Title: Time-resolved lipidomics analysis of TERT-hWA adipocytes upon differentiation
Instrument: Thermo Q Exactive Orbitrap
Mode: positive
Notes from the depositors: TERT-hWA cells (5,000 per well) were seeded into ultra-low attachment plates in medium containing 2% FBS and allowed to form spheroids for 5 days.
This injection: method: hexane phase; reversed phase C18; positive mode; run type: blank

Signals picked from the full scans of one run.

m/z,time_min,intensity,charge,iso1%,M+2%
406.7857,30.51,5.6e4,-,-,-
311.2201,30.51,5.5e4,-,-,-
458.8440,30.51,4.3e4,-,-,-
536.8034,30.56,7.2e4,-,-,-
366.2527,30.56,6.0e4,-,-,-
280.1755,30.56,4.6e4,-,-,-
313.3660,30.60,1.5e5,-,-,-
299.1468,30.60,1.3e5,-,-,-
297.1313,30.60,5.7e4,-,-,-
638.6566,30.60,5.1e4,-,-,-
336.5677,30.60,4.7e4,-,-,-
483.4093,30.65,1.3e5,-,-,-
272.1494,30.65,1.2e5,-,-,-
369.1889,30.65,5.0e4,-,-,-
381.1888,30.65,4.5e4,-,-,-
285.1312,30.69,9.1e4,-,-,-
284.2667,30.69,8.0e4,-,-,-
368.2646,30.69,5.6e4,-,-,-
385.1837,30.69,5.3e4,-,-,-
369.2975,30.69,4.5e4,-,-,-
555.1771,30.69,4.3e4,-,-,-
279.1797,30.74,1.1e5,-,-,-
331.2233,30.74,9.0e4,-,-,-
311.1469,30.74,8.9e4,-,-,-
255.1207,30.74,6.2e4,-,-,-
286.2015,30.74,5.2e4,-,-,-
674.7743,30.74,5.0e4,-,-,-
330.1699,30.74,4.9e4,-,-,-
293.1731,30.78,1.0e5,-,-,-
293.1362,30.78,5.0e4,-,-,-
719.8544,30.78,5.0e4,-,-,-
272.2224,30.78,4.7e4,-,-,-
507.8598,30.78,4.2e4,-,-,-
527.4354,30.82,1.1e5,-,-,-
377.3266,30.82,7.4e4,-,-,-
257.1749,30.82,4.8e4,-,-,-
538.1450,30.82,4.7e4,-,-,-
752.7908,30.82,4.6e4,-,-,-
666.6876,30.82,4.5e4,-,-,-
284.2222,30.87,4.8e4,-,-,-
297.2791,30.87,4.5e4,-,-,-
553.1982,30.91,5.1e4,-,-,-
374.3267,30.91,4.4e4,-,-,-
290.1601,30.91,4.4e4,-,-,-
832.2416,30.91,4.0e4,-,-,-
267.1575,30.96,1.1e5,-,-,-
395.3565,30.96,1.1e5,-,-,-
296.2072,30.96,9.1e4,-,-,-
276.8787,30.96,8.6e4,-,-,-
538.8003,30.96,6.5e4,-,-,-
332.3314,30.96,5.4e4,-,-,-
305.1722,30.96,4.7e4,-,-,-
291.9623,30.96,4.3e4,-,-,-
356.3889,30.96,3.9e4,-,-,-
428.1992,31.00,1.2e5,-,-,-
267.2319,31.00,5.9e4,-,-,-
311.2946,31.00,5.3e4,-,-,-
736.5430,31.00,5.0e4,-,-,-
386.2823,31.00,5.0e4,-,-,-
316.2119,31.00,5.0e4,-,-,-
419.3515,31.00,4.4e4,-,-,-
520.4372,31.04,4.6e4,-,-,-
416.3740,31.04,4.1e4,-,-,-
466.8754,31.09,1.5e5,-,-,-
385.1839,31.09,5.4e4,-,-,-
300.2021,31.13,1.2e5,-,-,-
414.1835,31.13,5.3e4,-,-,-
592.8210,31.13,4.9e4,-,-,-
485.3594,31.13,4.4e4,-,-,-
257.2112,31.18,5.2e4,-,-,-
432.2811,31.18,4.9e4,-,-,-
462.1470,31.22,6.0e4,-,-,-
701.2554,31.22,5.2e4,-,-,-
363.3109,31.22,5.1e4,-,-,-
326.3419,31.22,4.8e4,-,-,-
377.2686,31.22,4.5e4,-,-,-
308.9404,31.27,1.1e5,-,-,-
536.8604,31.27,4.7e4,-,-,-
362.2269,31.27,4.4e4,-,-,-
468.8725,31.31,7.7e4,-,-,-
738.8255,31.31,4.5e4,-,-,-
399.2501,31.35,9.5e4,-,-,-
400.2334,31.35,7.6e4,-,-,-
309.1312,31.35,5.3e4,-,-,-
497.8311,31.35,5.3e4,-,-,-
702.5371,31.35,5.2e4,-,-,-
287.1472,31.35,4.7e4,-,-,-
273.1389,31.40,6.5e4,-,-,-
553.1983,31.40,4.7e4,-,-,-
429.3191,31.44,5.4e4,-,-,-
538.1451,31.44,4.9e4,-,-,-
310.2005,31.44,4.5e4,-,-,-
257.1750,31.44,4.5e4,-,-,-
265.1419,31.49,7.3e4,-,-,-
277.1780,31.49,5.6e4,-,-,-
421.8885,31.49,5.3e4,-,-,-
352.2340,31.49,5.1e4,-,-,-
434.7806,31.53,5.4e4,-,-,-
258.1704,31.53,4.1e4,-,-,-
480.8412,31.58,1.4e5,-,-,-
325.2922,31.58,5.0e4,-,-,-
399.3472,31.58,4.5e4,-,-,-
274.8816,31.62,1.4e5,-,-,-
548.8289,31.62,1.3e5,-,-,-
425.2152,31.62,1.1e5,-,-,-
388.2546,31.62,7.6e4,-,-,-
351.3303,31.62,7.4e4,-,-,-
385.2352,31.62,7.4e4,-,-,-
606.7876,31.62,5.7e4,-,-,-
341.1942,31.62,5.4e4,-,-,-
585.3755,31.62,4.8e4,-,-,-
276.2173,31.66,6.4e4,-,-,-
463.1314,31.66,5.6e4,-,-,-
410.9400,31.66,5.0e4,-,-,-
281.2108,31.66,4.3e4,-,-,-
386.9188,31.66,3.9e4,-,-,-
369.8880,31.71,1.7e5,-,-,-
644.4951,31.71,8.2e4,-,-,-
345.8976,31.71,5.2e4,-,-,-
585.4766,31.71,4.6e4,-,-,-
391.1075,31.75,8.9e4,-,-,-
311.1840,31.75,4.8e4,-,-,-
505.8636,31.80,1.5e5,-,-,-
628.4998,31.80,8.4e4,-,-,-
412.8536,31.84,1.7e5,-,-,-
309.1677,31.84,6.5e4,-,-,-
478.9272,31.84,5.8e4,-,-,-
295.1155,31.84,4.7e4,-,-,-
284.2221,31.84,4.5e4,-,-,-
333.3000,31.89,9.0e4,-,-,-
455.3137,31.89,8.3e4,-,-,-
289.1777,31.89,5.9e4,-,-,-
422.2901,31.89,5.6e4,-,-,-
356.3890,31.89,4.7e4,-,-,-
336.1289,31.93,1.9e5,-,-,-
348.9904,31.93,1.8e5,-,-,-
344.8660,31.93,1.5e5,-,-,-
344.2279,31.93,1.1e5,-,-,-
488.9561,31.93,8.3e4,-,-,-
557.4458,31.93,6.0e4,-,-,-
406.7858,31.93,5.4e4,-,-,-
321.2056,31.93,5.1e4,-,-,-
274.1886,31.93,5.1e4,-,-,-
592.8213,31.93,5.0e4,-,-,-
416.3740,31.93,5.0e4,-,-,-
278.2692,31.93,4.9e4,-,-,-
295.2630,31.93,3.8e4,-,-,-
267.1206,31.97,1.1e5,-,-,-
283.1518,31.97,1.0e5,-,-,-
777.8128,31.97,5.5e4,-,-,-
311.2947,31.97,5.1e4,-,-,-
672.5259,31.97,5.0e4,-,-,-
271.1155,32.02,1.2e5,-,-,-
371.1015,32.02,4.5e4,-,-,-
437.8756,32.06,1.9e5,-,-,-
398.8879,32.06,1.7e5,-,-,-
251.1628,32.06,1.0e5,-,-,-
616.8162,32.06,9.6e4,-,-,-
281.1364,32.06,5.5e4,-,-,-
255.2321,32.11,1.7e5,-,-,-
614.8192,32.11,1.5e5,-,-,-
442.3027,32.11,9.2e4,-,-,-
352.9831,32.11,8.1e4,-,-,-
513.3714,32.11,6.9e4,-,-,-
604.7903,32.11,5.5e4,-,-,-
260.1495,32.11,5.4e4,-,-,-
287.1472,32.11,5.0e4,-,-,-
432.2813,32.11,4.9e4,-,-,-
469.3296,32.15,1.5e5,1,43,-
305.2529,32.15,1.4e5,-,-,-
402.8247,32.15,9.7e4,-,-,-
420.9685,32.15,9.5e4,-,-,-
306.9434,32.15,9.4e4,-,-,-
588.5528,32.15,6.8e4,-,-,-
563.8219,32.15,6.5e4,-,-,-
363.3109,32.15,4.9e4,-,-,-
567.3217,32.19,1.6e5,1,42,-
344.1047,32.19,7.5e4,-,-,-
439.8722,32.19,7.0e4,-,-,-
257.0998,32.19,6.9e4,-,-,-
761.2210,32.19,4.3e4,-,-,-
818.7809,32.24,6.0e4,-,-,-
434.7808,32.24,5.6e4,-,-,-
773.2757,32.24,5.1e4,-,-,-
666.6879,32.24,4.4e4,-,-,-
295.1156,32.24,4.3e4,-,-,-
546.8318,32.28,1.9e5,-,-,-
350.9874,32.28,1.7e5,-,-,-
684.8038,32.28,7.6e4,-,-,-
738.8256,32.28,6.0e4,-,-,-
541.4511,32.28,5.9e4,-,-,-
414.1836,32.28,5.6e4,-,-,-
317.1359,32.28,5.4e4,-,-,-
315.1496,32.28,5.1e4,-,-,-
308.2071,32.28,4.6e4,-,-,-
585.3763,32.28,4.5e4,-,-,-
330.2640,32.28,4.0e4,-,-,-
284.9935,32.33,1.2e5,-,-,-
481.2847,32.33,1.1e5,-,-,-
251.1269,32.33,9.9e4,-,-,-
385.1542,32.33,7.1e4,-,-,-
670.8379,32.33,6.2e4,-,-,-
752.7914,32.33,6.1e4,-,-,-
886.7678,32.33,5.9e4,-,-,-
507.8597,32.33,5.2e4,-,-,-
286.2015,32.33,4.8e4,-,-,-
281.1733,32.37,1.6e5,-,-,-
573.8504,32.37,1.3e5,-,-,-
352.3061,32.37,8.8e4,-,-,-
493.8943,32.37,6.3e4,-,-,-
462.1471,32.37,5.8e4,-,-,-
335.1748,32.41,1.0e5,-,-,-
427.8470,32.41,8.9e4,-,-,-
469.3934,32.41,8.4e4,-,-,-
560.5214,32.41,7.0e4,-,-,-
298.2457,32.41,6.0e4,-,-,-
631.8095,32.41,5.7e4,-,-,-
672.7783,32.41,5.6e4,-,-,-
297.1686,32.41,5.4e4,-,-,-
349.2370,32.41,4.7e4,-,-,-
485.3598,32.41,4.4e4,-,-,-
641.8382,32.46,9.1e4,-,-,-
327.1417,32.46,8.2e4,-,-,-
534.8632,32.50,1.2e5,-,-,-
682.8067,32.50,1.2e5,-,-,-
425.9068,32.50,6.7e4,-,-,-
386.9189,32.50,4.3e4,-,-,-
261.1101,32.55,1.2e5,-,-,-
349.0603,32.55,1.1e5,-,-,-
602.8504,32.55,1.0e5,-,-,-
400.2974,32.55,8.7e4,-,-,-
750.7941,32.55,8.7e4,-,-,-
311.2562,32.55,8.5e4,-,-,-
362.7593,32.55,8.4e4,-,-,-
709.8255,32.55,7.5e4,-,-,-
363.2311,32.55,6.9e4,-,-,-
256.0795,32.55,5.9e4,-,-,-
258.1702,32.55,4.8e4,-,-,-
432.2810,32.55,4.7e4,-,-,-
626.8450,32.59,1.9e5,-,-,-
277.9104,32.59,1.9e5,-,-,-
651.8671,32.59,1.9e5,-,-,-
457.2778,32.59,1.8e5,-,-,-
694.8326,32.59,1.8e5,-,-,-
719.8545,32.59,1.7e5,-,-,-
787.8412,32.59,1.7e5,-,-,-
269.2098,32.59,1.4e5,-,-,-
762.8206,32.59,1.4e5,-,-,-
748.8545,32.59,1.4e5,-,-,-
379.2491,32.59,1.3e5,-,-,-
286.9074,32.59,1.2e5,-,-,-
443.3345,32.59,1.2e5,-,-,-
830.8088,32.59,1.1e5,-,-,-
399.3085,32.59,1.1e5,-,-,-
601.3758,32.59,1.0e5,-,-,-
816.8427,32.59,9.9e4,-,-,-
313.2356,32.59,9.6e4,-,-,-
276.1192,32.59,9.4e4,-,-,-
898.7962,32.59,8.4e4,-,-,-
304.3000,32.59,8.3e4,-,-,-
269.0745,32.59,7.8e4,-,-,-
332.3313,32.59,7.6e4,-,-,-
341.2667,32.59,7.2e4,-,-,-
369.2973,32.59,7.1e4,-,-,-
368.4253,32.59,7.1e4,-,-,-
557.3484,32.59,7.0e4,-,-,-
608.3861,32.59,6.5e4,-,-,-
287.1469,32.59,6.3e4,-,-,-
402.3580,32.59,6.2e4,-,-,-
271.1892,32.59,5.7e4,-,-,-
1009.3095,32.64,2.0e5,-,-,-
359.2405,32.64,1.8e5,-,-,-
317.1151,32.64,1.7e5,-,-,-
413.8853,32.64,1.7e5,-,-,-
315.1781,32.64,1.6e5,-,-,-
680.8668,32.64,1.6e5,-,-,-
635.3782,32.64,1.6e5,-,-,-
345.8977,32.64,1.6e5,-,-,-
629.8633,32.64,1.5e5,-,-,-
474.9404,32.64,1.5e5,-,-,-
261.1311,32.64,1.4e5,-,-,-
1032.7713,32.64,1.4e5,-,-,-
445.2886,32.64,1.4e5,-,-,-
271.1523,32.64,1.4e5,-,-,-
542.9284,32.64,1.3e5,-,-,-
406.9527,32.64,1.2e5,-,-,-
779.3441,32.64,1.2e5,-,-,-
301.1620,32.64,1.2e5,-,-,-
489.3150,32.64,1.1e5,-,-,-
481.8731,32.64,1.1e5,-,-,-
983.3055,32.64,1.1e5,-,-,-
881.3251,32.64,1.1e5,-,-,-
328.1140,32.64,1.1e5,-,-,-
331.2101,32.64,1.0e5,-,-,-
610.9157,32.64,9.6e4,-,-,-
1071.7802,32.64,8.4e4,-,-,-
556.9439,32.64,7.7e4,-,-,-
317.1940,32.64,7.7e4,-,-,-
589.8531,32.64,7.4e4,-,-,-
317.9027,32.64,5.5e4,-,-,-
640.8343,32.68,1.9e5,-,-,-
922.8009,32.68,1.7e5,1,52,-
914.8143,32.68,1.6e5,2,87,-
1016.7943,32.68,1.5e5,-,-,-
255.9783,32.68,1.4e5,-,-,-
949.3119,32.68,1.4e5,-,-,-
844.7943,32.68,1.4e5,-,-,-
773.8295,32.68,1.4e5,-,-,-
708.8210,32.68,1.3e5,-,-,-
346.0097,32.68,1.3e5,-,-,-
705.8417,32.68,1.3e5,-,-,-
841.8158,32.68,1.2e5,-,-,-
776.8077,32.68,1.1e5,-,-,-
909.8029,32.68,1.1e5,-,-,-
1152.7708,32.68,1.1e5,-,-,-
1058.7757,32.68,1.0e5,-,-,-
536.8782,32.68,1.0e5,-,-,-
912.7806,32.68,9.8e4,-,-,-
875.8084,32.68,9.0e4,1,53,-
671.8480,32.68,7.5e4,-,-,-
359.2050,32.68,7.5e4,-,-,-
459.9409,32.68,6.8e4,-,-,-
977.7899,32.68,5.1e4,-,-,-
943.7969,32.73,7.1e4,-,-,-
283.2133,32.73,6.3e4,-,-,-
1126.7632,32.73,6.2e4,-,-,-
269.1977,32.73,6.1e4,-,-,-
1011.7835,32.73,4.9e4,-,-,-
252.1446,32.73,4.9e4,-,-,-
849.8040,32.73,4.8e4,-,-,-
314.0980,32.82,4.1e4,-,-,-
357.0088,32.82,3.9e4,-,-,-
918.7831,32.82,2.8e4,-,-,-
373.9636,32.82,1.5e4,-,-,-
442.8706,32.86,9.8e4,-,-,-
355.0121,32.86,7.6e4,-,-,-
578.8457,32.86,7.4e4,-,-,-
510.8583,32.86,7.3e4,-,-,-
646.8331,32.86,5.8e4,-,-,-
714.8207,32.86,4.5e4,-,-,-
782.8088,32.86,3.7e4,-,-,-
252.1601,32.86,3.6e4,-,-,-
359.0076,32.86,3.1e4,-,-,-
512.8532,32.86,2.7e4,-,-,-
648.8284,32.86,1.8e4,-,-,-
681.8725,32.86,1.6e4,-,-,-
342.9296,32.86,1.6e4,-,-,-
306.8953,32.91,9.1e4,-,-,-
374.8829,32.91,7.6e4,-,-,-
308.8908,32.91,4.1e4,-,-,-
444.8658,32.91,3.3e4,-,-,-
376.8783,32.91,3.0e4,-,-,-
580.8410,32.91,2.4e4,-,-,-
644.8335,32.91,2.3e4,-,-,-
656.8086,32.91,2.1e4,-,-,-
409.9219,32.91,2.0e4,-,-,-
478.9056,32.91,1.7e4,-,-,-
614.8828,32.91,1.3e4,-,-,-
534.8668,32.91,1.2e4,-,-,-
272.9451,32.95,1.4e5,1,13,13
696.8472,32.95,2.9e4,-,-,-
588.8213,32.95,2.4e4,-,-,-
764.8349,32.95,2.3e4,-,-,-
277.1763,32.95,2.3e4,-,-,-
576.8460,32.95,2.2e4,-,-,-
832.8218,32.95,2.1e4,-,-,-
584.8029,32.95,2.1e4,-,-,-
303.8978,32.95,2.1e4,-,-,-
439.8735,32.95,1.9e4,-,-,-
652.7900,32.95,1.6e4,-,-,-
371.8856,32.95,1.5e4,-,-,-
712.8213,32.95,1.4e4,-,-,-
766.7793,32.95,1.4e4,-,-,-
698.7938,32.95,1.4e4,-,-,-
958.7735,32.95,1.2e4,-,-,-
437.8754,32.95,1.2e4,-,-,-
348.9504,32.95,1.2e4,-,-,-
782.7657,32.95,1.1e4,-,-,-
254.1394,32.95,1.1e4,-,-,-
326.9684,32.95,1.1e4,-,-,-
266.1016,32.95,9.6e3,-,-,-
560.8726,33.00,5.0e4,-,-,-
628.8601,33.00,3.8e4,-,-,-
550.8526,33.00,3.6e4,-,-,-
440.8709,33.00,3.5e4,-,-,-
578.8046,33.00,3.0e4,-,-,-
508.8587,33.00,2.8e4,-,-,-
426.8433,33.00,2.7e4,-,-,-
448.8273,33.00,2.4e4,-,-,-
686.8268,33.00,2.4e4,-,-,-
380.8394,33.00,2.3e4,-,-,-
646.7932,33.00,2.1e4,-,-,-
516.8151,33.00,2.1e4,-,-,-
754.8141,33.00,2.0e4,-,-,-
494.8318,33.00,1.9e4,-,-,-
822.8009,33.00,1.8e4,-,-,-
562.8191,33.00,1.7e4,-,-,-
630.8069,33.00,1.7e4,-,-,-
714.7805,33.00,1.7e4,-,-,-
398.8916,33.00,1.1e4,-,-,-
